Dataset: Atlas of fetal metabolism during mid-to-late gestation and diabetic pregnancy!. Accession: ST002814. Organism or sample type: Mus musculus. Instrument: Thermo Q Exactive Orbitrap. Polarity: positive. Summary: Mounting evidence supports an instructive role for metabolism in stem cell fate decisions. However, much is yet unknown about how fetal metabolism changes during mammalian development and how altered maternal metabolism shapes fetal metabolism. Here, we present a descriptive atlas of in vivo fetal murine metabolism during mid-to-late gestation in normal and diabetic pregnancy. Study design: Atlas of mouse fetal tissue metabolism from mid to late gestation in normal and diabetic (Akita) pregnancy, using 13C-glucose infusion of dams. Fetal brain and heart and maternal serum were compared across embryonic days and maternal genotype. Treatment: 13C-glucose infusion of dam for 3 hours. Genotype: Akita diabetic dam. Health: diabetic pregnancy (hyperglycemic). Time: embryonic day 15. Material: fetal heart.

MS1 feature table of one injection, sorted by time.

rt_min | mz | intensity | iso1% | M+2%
16.29 | 328.865 | 2.1e5 | - | -
16.29 | 244.883 | 1.3e5 | - | -
16.29 | 306.884 | 1.2e5 | - | -
16.29 | 80.954 | 9.0e4 | - | -
16.29 | 574.804 | 8.3e4 | - | -
16.29 | 596.786 | 5.7e4 | - | -
16.29 | 390.866 | 4.8e4 | - | -
16.29 | 696.742 | 4.5e4 | - | -
16.29 | 284.876 | 3.8e4 | - | -
16.29 | 512.804 | 3.6e4 | - | -
16.29 | 780.724 | 3.5e4 | - | -
16.29 | 160.879 | 3.3e4 | - | -
16.29 | 450.804 | 3.3e4 | - | -
16.29 | 428.797 | 2.8e4 | - | -
16.29 | 534.786 | 2.8e4 | - | -
16.29 | 658.786 | 2.7e4 | - | -
16.29 | 618.767 | 2.6e4 | - | -
16.29 | 864.707 | 2.5e4 | - | -
16.29 | 472.786 | 2.3e4 | - | -
16.29 | 494.767 | 2.3e4 | - | -
16.29 | 160.922 | 2.2e4 | - | -
16.29 | 576.802 | 2.2e4 | - | -
16.29 | 124.944 | 2.1e4 | - | -
16.29 | 718.724 | 2.1e4 | - | -
16.29 | 246.882 | 2.0e4 | - | -
16.29 | 802.707 | 1.7e4 | - | -
16.29 | 746.717 | 1.6e4 | - | -
16.29 | 152.972 | 1.5e4 | - | -
16.29 | 646.762 | 1.4e4 | - | -
16.29 | 598.784 | 1.3e4 | - | -
16.29 | 556.768 | 1.3e4 | - | -
16.29 | 656.723 | 1.1e4 | - | -
16.29 | 228.006 | 1.0e4 | - | -
16.29 | 332.162 | 1.0e4 | - | -
16.29 | 492.820 | 7.9e3 | - | -
16.34 | 344.839 | 1.4e5 | - | -
16.34 | 322.832 | 9.7e4 | - | -
16.34 | 366.821 | 9.1e4 | - | -
16.34 | 428.822 | 8.4e4 | - | -
16.34 | 284.837 | 6.2e4 | - | -
16.34 | 612.760 | 6.0e4 | - | -
16.34 | 79.990 | 4.7e4 | - | -
16.34 | 388.803 | 4.5e4 | - | -
16.34 | 144.948 | 3.8e4 | - | -
16.34 | 528.778 | 3.5e4 | - | -
16.34 | 490.822 | 3.4e4 | - | -
16.34 | 243.980 | 3.3e4 | - | -
16.34 | 346.837 | 3.1e4 | - | -
16.34 | 796.698 | 3.1e4 | 33 | 29
16.34 | 674.759 | 2.5e4 | - | -
16.34 | 324.856 | 2.3e4 | - | -
16.34 | 634.742 | 2.2e4 | - | -
16.34 | 550.760 | 2.2e4 | - | -
16.34 | 880.681 | 2.1e4 | - | -
16.34 | 368.819 | 2.1e4 | - | -
16.34 | 734.698 | 2.0e4 | - | -
16.34 | 164.897 | 2.0e4 | - | -
16.34 | 896.655 | 2.0e4 | - | -
16.34 | 488.761 | 1.8e4 | - | -
16.34 | 662.736 | 1.7e4 | - | -
16.34 | 430.819 | 1.7e4 | - | -
16.34 | 654.751 | 1.6e4 | - | -
16.34 | 222.902 | 1.6e4 | - | -
16.34 | 510.742 | 1.6e4 | - | -
16.34 | 818.681 | 1.6e4 | - | -
16.34 | 758.742 | 1.6e4 | - | -
16.34 | 340.804 | 1.5e4 | - | -
16.34 | 421.173 | 1.4e4 | - | -
16.34 | 704.726 | 1.4e4 | - | -
16.34 | 678.708 | 1.3e4 | - | -
16.34 | 94.940 | 1.1e4 | - | -
16.34 | 964.664 | 1.0e4 | - | -
16.34 | 144.936 | 9.9e3 | - | -
16.34 | 693.737 | 9.7e3 | - | -
16.34 | 716.717 | 9.1e3 | - | -
16.40 | 260.857 | 1.7e5 | - | -
16.40 | 96.928 | 1.7e5 | - | -
16.40 | 322.857 | 9.5e4 | - | -
16.40 | 218.866 | 7.9e4 | - | -
16.40 | 590.778 | 7.1e4 | - | -
16.40 | 382.795 | 5.7e4 | - | -
16.40 | 628.734 | 4.8e4 | 25 | 34
16.40 | 262.855 | 4.1e4 | - | -
16.40 | 712.716 | 4.0e4 | - | -
16.40 | 338.805 | 3.9e4 | - | -
16.40 | 288.006 | 3.9e4 | - | -
16.40 | 140.917 | 3.8e4 | - | -
16.40 | 406.840 | 3.7e4 | - | -
16.40 | 112.980 | 3.7e4 | - | -
16.40 | 238.875 | 2.9e4 | - | -
16.40 | 506.796 | 2.9e4 | - | -
16.40 | 728.690 | 2.8e4 | - | -
16.40 | 404.777 | 2.6e4 | - | -
16.40 | 592.776 | 2.3e4 | 32 | -
16.40 | 466.778 | 2.3e4 | - | -
16.40 | 324.830 | 2.0e4 | - | -
16.40 | 180.871 | 1.8e4 | - | -
16.40 | 446.794 | 1.8e4 | - | -
16.40 | 774.715 | 1.7e4 | - | -
16.40 | 750.672 | 1.7e4 | - | -
16.40 | 384.793 | 1.6e4 | - | -
16.40 | 614.759 | 1.5e4 | - | -
16.40 | 444.771 | 1.5e4 | - | -
16.40 | 566.733 | 1.5e4 | - | -
16.40 | 912.628 | 1.3e4 | - | -
16.40 | 754.706 | 1.2e4 | 77 | -
16.40 | 762.692 | 1.1e4 | - | -
16.40 | 681.715 | 1.0e4 | - | -
16.40 | 694.736 | 9.8e3 | - | -
16.40 | 588.716 | 9.5e3 | - | -
16.40 | 672.697 | 8.8e3 | - | -
16.40 | 673.728 | 8.8e3 | - | -
16.40 | 736.696 | 8.6e3 | - | -
16.40 | 508.794 | 8.2e3 | - | -
16.40 | 898.653 | 7.4e3 | - | -
16.40 | 692.733 | 6.5e3 | - | -
16.45 | 444.795 | 5.2e4 | - | -
16.45 | 812.671 | 2.1e4 | - | -
16.45 | 650.716 | 1.9e4 | - | -
16.45 | 232.040 | 1.5e4 | - | -
16.45 | 730.688 | 1.3e4 | 46 | -
16.45 | 526.716 | 1.2e4 | - | -
16.45 | 834.654 | 1.1e4 | - | -
16.45 | 609.755 | 1.1e4 | - | -
16.45 | 620.745 | 1.0e4 | - | -
16.45 | 651.746 | 1.0e4 | - | -
16.45 | 715.719 | 9.9e3 | - | -
16.45 | 790.689 | 9.6e3 | - | -
16.45 | 504.734 | 9.5e3 | - | -
16.45 | 850.628 | 9.0e3 | - | -
16.45 | 723.705 | 8.9e3 | - | -
16.45 | 424.811 | 7.8e3 | - | -
16.45 | 934.609 | 6.5e3 | - | -
16.51 | 198.923 | 2.8e4 | - | -
16.51 | 277.094 | 2.3e4 | - | -
16.51 | 690.733 | 1.7e4 | - | -
16.51 | 670.724 | 1.1e4 | - | -
16.51 | 663.737 | 1.1e4 | - | -
16.51 | 701.724 | 1.0e4 | - | -
16.51 | 980.637 | 9.7e3 | - | -
16.51 | 660.733 | 8.6e3 | - | -
16.51 | 705.728 | 8.5e3 | - | -
16.51 | 406.775 | 8.2e3 | - | -
16.51 | 721.702 | 8.2e3 | - | -
16.57 | 89.069 | 1.9e4 | - | -
16.57 | 460.744 | 7.7e3 | - | -
16.69 | 252.144 | 6.0e3 | - | -
16.74 | 240.886 | 2.3e4 | - | -
16.74 | 610.753 | 6.6e3 | - | -
16.80 | 606.752 | 4.8e4 | - | -
16.80 | 644.708 | 3.2e4 | - | -
16.80 | 544.752 | 2.5e4 | - | -
16.80 | 608.750 | 1.9e4 | - | -
16.80 | 482.752 | 1.3e4 | - | -
16.80 | 828.645 | 1.2e4 | - | -
16.80 | 666.689 | 1.2e4 | - | -
16.80 | 766.645 | 1.1e4 | - | -
16.80 | 79.029 | 8.2e3 | - | -
16.80 | 928.603 | 7.7e3 | - | -
16.80 | 686.697 | 7.2e3 | - | -
16.80 | 212.116 | 5.2e3 | - | -
16.86 | 298.813 | 1.3e5 | - | -
16.86 | 360.813 | 8.5e4 | - | -
16.86 | 460.769 | 4.3e4 | - | -
16.86 | 622.726 | 3.6e4 | - | -
16.86 | 300.811 | 3.6e4 | - | -
16.86 | 422.814 | 3.0e4 | - | -
16.86 | 398.770 | 2.9e4 | - | -
16.86 | 522.770 | 2.8e4 | - | -
16.86 | 362.811 | 2.3e4 | - | -
16.86 | 660.681 | 2.0e4 | - | -
16.86 | 744.663 | 1.8e4 | - | -
16.86 | 624.724 | 1.8e4 | - | -
16.86 | 378.785 | 1.8e4 | - | -
16.86 | 560.725 | 1.8e4 | - | -
16.86 | 354.779 | 1.7e4 | - | -
16.86 | 646.706 | 1.4e4 | - | -
16.86 | 706.706 | 1.4e4 | - | -
16.86 | 420.751 | 1.4e4 | - | -
16.86 | 524.768 | 1.2e4 | - | -
16.86 | 400.768 | 1.0e4 | - | -
16.86 | 582.707 | 1.0e4 | - | -
16.86 | 844.620 | 1.0e4 | - | -
16.86 | 478.742 | 9.7e3 | - | -
16.86 | 746.662 | 9.5e3 | - | -
16.86 | 662.680 | 9.4e3 | - | -
16.86 | 806.663 | 8.1e3 | - | -
16.86 | 636.719 | 7.0e3 | - | -
16.86 | 830.645 | 6.8e3 | - | -
16.86 | 782.618 | 6.6e3 | - | -
16.86 | 708.707 | 6.3e3 | - | -
16.86 | 542.690 | 6.3e3 | - | -
16.86 | 176.867 | 5.5e3 | - | -
16.91 | 276.831 | 8.4e4 | - | -
16.91 | 232.841 | 5.3e4 | - | -
16.91 | 338.831 | 4.5e4 | - | -
16.91 | 376.787 | 4.4e4 | - | -
16.91 | 314.787 | 3.9e4 | - | -
16.91 | 278.829 | 2.4e4 | - | -
16.91 | 438.788 | 2.3e4 | - | -
16.91 | 340.830 | 2.1e4 | - | -
16.91 | 476.743 | 2.0e4 | - | -
16.91 | 462.768 | 1.7e4 | - | -
16.91 | 316.785 | 1.4e4 | - | -
16.91 | 538.744 | 1.4e4 | - | -
16.91 | 638.699 | 1.4e4 | - | -
16.91 | 234.840 | 1.3e4 | - | -
16.91 | 336.810 | 1.2e4 | - | -
16.91 | 546.750 | 8.7e3 | - | -
16.91 | 722.680 | 8.0e3 | - | -
16.91 | 440.786 | 7.9e3 | - | -
16.91 | 402.782 | 7.2e3 | - | -
16.97 | 250.843 | 3.1e4 | - | -
16.97 | 172.919 | 2.3e4 | - | -
16.97 | 320.836 | 1.7e4 | - | -
16.97 | 254.865 | 1.6e4 | - | -
16.97 | 332.788 | 1.3e4 | - | -
16.97 | 212.137 | 8.0e3 | - | -
16.97 | 454.726 | 6.6e3 | - | -
16.97 | 372.780 | 6.3e3 | - | -
16.97 | 442.773 | 5.4e3 | - | -
16.97 | 162.112 | 5.2e3 | - | -
16.97 | 252.841 | 5.2e3 | - | -
16.97 | 177.055 | 4.9e3 | - | -
17.03 | 316.815 | 2.7e4 | - | -
17.03 | 238.891 | 2.5e4 | - | -
17.03 | 218.891 | 1.3e4 | - | -
17.03 | 212.852 | 1.2e4 | - | -
17.03 | 356.806 | 1.1e4 | - | -
17.03 | 438.752 | 1.1e4 | - | -
17.03 | 422.778 | 1.1e4 | - | -
17.03 | 212.912 | 9.1e3 | - | -
17.03 | 516.843 | 9.1e3 | - | -
17.03 | 274.858 | 9.0e3 | - | -
17.03 | 360.828 | 8.8e3 | - | -
17.03 | 216.909 | 8.4e3 | - | -
17.03 | 304.862 | 8.3e3 | - | -
17.03 | 282.880 | 6.8e3 | - | -
17.03 | 332.842 | 6.6e3 | - | -
17.03 | 234.834 | 6.3e3 | - | -
17.03 | 101.071 | 5.8e3 | - | -
17.09 | 234.870 | 5.5e4 | - | -
17.09 | 194.877 | 3.7e4 | - | -
17.09 | 196.878 | 1.8e4 | - | -
17.09 | 152.920 | 1.3e4 | - | -
17.09 | 174.896 | 1.3e4 | - | -
17.09 | 137.980 | 1.3e4 | - | -
17.09 | 112.931 | 1.2e4 | - | -
17.09 | 200.935 | 1.1e4 | - | -
17.09 | 371.989 | 9.4e3 | - | -
17.09 | 406.803 | 9.3e3 | - | -
17.09 | 316.868 | 9.2e3 | - | -
17.09 | 344.854 | 7.3e3 | - | -
17.09 | 235.903 | 7.0e3 | - | -
17.09 | 504.722 | 6.2e3 | - | -
17.09 | 157.980 | 5.9e3 | - | -
17.15 | 156.945 | 3.3e4 | - | -
17.15 | 300.841 | 3.1e4 | - | -
17.15 | 153.958 | 2.4e4 | - | -
17.15 | 222.917 | 2.1e4 | - | -
17.15 | 272.033 | 2.1e4 | - | -
17.15 | 142.026 | 1.2e4 | - | -
17.15 | 258.884 | 1.2e4 | - | -
17.15 | 211.957 | 1.0e4 | - | -
17.15 | 394.845 | 9.4e3 | - | -
17.15 | 235.957 | 8.6e3 | - | -
17.15 | 244.925 | 8.4e3 | - | -
17.15 | 212.941 | 7.3e3 | - | -
17.15 | 218.860 | 7.1e3 | - | -
17.15 | 312.025 | 6.8e3 | - | -
17.15 | 196.938 | 6.3e3 | - | -
17.15 | 274.910 | 5.9e3 | - | -
17.15 | 145.931 | 5.7e3 | - | -
17.15 | 258.852 | 5.5e3 | - | -
17.15 | 377.997 | 5.4e3 | - | -
17.15 | 192.965 | 5.3e3 | - | -
17.15 | 238.180 | 5.2e3 | - | -
17.15 | 218.102 | 5.0e3 | - | -
17.15 | 306.008 | 4.2e3 | - | -
17.20 | 209.069 | 3.6e4 | - | -
17.20 | 202.918 | 2.1e4 | - | -
17.20 | 158.922 | 2.0e4 | - | -
17.20 | 136.946 | 1.4e4 | - | -
17.20 | 234.923 | 1.4e4 | - | -
17.20 | 500.869 | 9.3e3 | - | -
17.20 | 266.907 | 9.1e3 | - | -
17.20 | 228.007 | 8.3e3 | - | -
17.20 | 390.829 | 6.6e3 | - | -
17.20 | 356.015 | 6.5e3 | - | -
17.20 | 396.874 | 6.3e3 | - | -
17.20 | 228.196 | 6.1e3 | - | -
17.20 | 322.902 | 5.8e3 | - | -
17.27 | 89.108 | 7.8e4 | - | -
17.27 | 218.895 | 7.0e4 | - | -
17.27 | 178.903 | 4.8e4 | - | -
17.27 | 284.867 | 2.9e4 | - | -
17.27 | 180.904 | 2.3e4 | - | -
17.27 | 219.929 | 2.1e4 | - | -
17.27 | 289.934 | 1.6e4 | - | -
17.27 | 378.873 | 1.3e4 | - | -
17.27 | 312.900 | 1.1e4 | - | -
17.27 | 152.924 | 8.4e3 | - | -
17.27 | 278.912 | 8.1e3 | - | -
17.27 | 242.878 | 5.7e3 | - | -
17.27 | 204.916 | 5.5e3 | - | -
17.27 | 182.949 | 5.2e3 | - | -
17.27 | 220.897 | 5.1e3 | - | -
17.27 | 202.886 | 4.9e3 | - | -
17.27 | 150.027 | 3.8e3 | - | -
17.33 | 212.177 | 2.4e4 | - | -
17.33 | 242.910 | 1.2e4 | - | -
17.33 | 356.889 | 1.1e4 | - | -
17.33 | 290.918 | 7.8e3 | - | -
17.33 | 434.868 | 6.6e3 | - | -
17.33 | 296.885 | 6.2e3 | - | -
17.33 | 222.965 | 5.0e3 | - | -
17.33 | 367.911 | 4.7e3 | - | -
17.39 | 438.838 | 1.0e4 | - | -
17.39 | 374.854 | 4.4e3 | - | -
17.39 | 212.069 | 4.2e3 | - | -
17.45 | 390.877 | 8.2e3 | - | -
17.45 | 380.899 | 4.2e3 | - | -
17.45 | 262.237 | 4.2e3 | - | -
17.45 | 175.119 | 4.0e3 | - | -
17.51 | 274.936 | 7.5e3 | - | -
17.51 | 484.895 | 7.0e3 | - | -
17.51 | 99.056 | 4.7e3 | - | -
17.51 | 189.123 | 4.4e3 | - | -
17.51 | 226.159 | 4.1e3 | - | -
17.57 | 168.946 | 8.5e4 | - | -
17.57 | 318.900 | 5.8e3 | - | -
17.57 | 250.180 | 4.1e3 | - | -
17.63 | 226.936 | 1.7e4 | - | -
17.63 | 280.911 | 7.4e3 | - | -
17.63 | 292.908 | 6.5e3 | - | -
17.63 | 113.071 | 4.1e3 | - | -
17.63 | 191.110 | 3.9e3 | - | -
17.69 | 212.075 | 9.7e3 | - | -
17.69 | 212.116 | 8.1e3 | - | -
17.69 | 362.023 | 5.4e3 | - | -
17.69 | 156.990 | 5.1e3 | - | -
17.75 | 128.954 | 1.7e5 | - | -
17.75 | 140.971 | 4.8e4 | - | -
17.75 | 142.948 | 4.8e4 | - | -
17.75 | 186.944 | 3.7e4 | - | -
17.75 | 120.972 | 2.9e4 | - | -
17.75 | 234.918 | 2.1e4 | - | -
17.75 | 206.943 | 1.6e4 | - | -
17.75 | 250.933 | 9.5e3 | - | -
17.75 | 133.097 | 7.9e3 | - | -
17.75 | 343.894 | 5.5e3 | - | -
17.75 | 156.981 | 4.7e3 | - | -
17.75 | 462.857 | 4.7e3 | - | -
17.75 | 358.918 | 4.0e3 | - | -
17.81 | 164.930 | 3.1e4 | - | -
17.81 | 296.918 | 1.2e4 | - | -
17.81 | 212.136 | 8.2e3 | - | -
17.81 | 508.001 | 3.8e3 | - | -
17.81 | 160.930 | 3.6e3 | - | -
17.87 | 202.922 | 9.6e4 | - | -
17.87 | 268.893 | 3.1e4 | - | -
17.87 | 180.964 | 1.1e4 | - | -
17.87 | 240.919 | 6.5e3 | - | -
17.87 | 239.014 | 4.5e3 | - | -
17.87 | 147.113 | 4.4e3 | - | -
17.87 | 118.101 | 4.0e3 | - | -
17.87 | 101.060 | 3.9e3 | - | -
17.87 | 169.086 | 3.8e3 | - | -
17.93 | 422.864 | 1.2e4 | - | -
17.93 | 186.912 | 8.3e3 | - | -
17.93 | 198.007 | 5.2e3 | - | -
17.93 | 187.945 | 5.2e3 | - | -
17.93 | 524.857 | 4.4e3 | - | -
17.93 | 206.102 | 3.6e3 | - | -
17.93 | 100.040 | 3.5e3 | - | -
17.99 | 298.922 | 4.5e3 | - | -
17.99 | 122.970 | 4.3e3 | - | -
18.05 | 212.131 | 3.0e4 | - | -
18.05 | 239.932 | 9.9e3 | - | -
18.05 | 220.925 | 9.3e3 | - | -
18.05 | 212.074 | 7.8e3 | - | -
18.05 | 281.945 | 5.6e3 | - | -
18.05 | 395.998 | 5.5e3 | - | -
18.05 | 244.940 | 4.3e3 | - | -
18.05 | 370.233 | 3.6e3 | - | -
18.10 | 218.948 | 3.3e4 | - | -
18.10 | 217.950 | 1.6e4 | - | -
18.10 | 362.897 | 1.6e4 | - | -
18.10 | 79.030 | 8.5e3 | - | -
18.10 | 188.941 | 5.8e3 | - | -
18.10 | 340.028 | 4.3e3 | - | -
18.10 | 128.071 | 3.9e3 | - | -
18.10 | 151.087 | 3.7e3 | - | -
18.17 | 257.152 | 1.8e4 | - | -
18.17 | 106.972 | 9.0e3 | - | -
18.17 | 179.010 | 6.5e3 | - | -
18.17 | 153.091 | 5.0e3 | - | -
18.17 | 331.944 | 3.9e3 | - | -
18.23 | 203.956 | 5.2e4 | - | -
18.23 | 340.915 | 2.5e4 | - | -
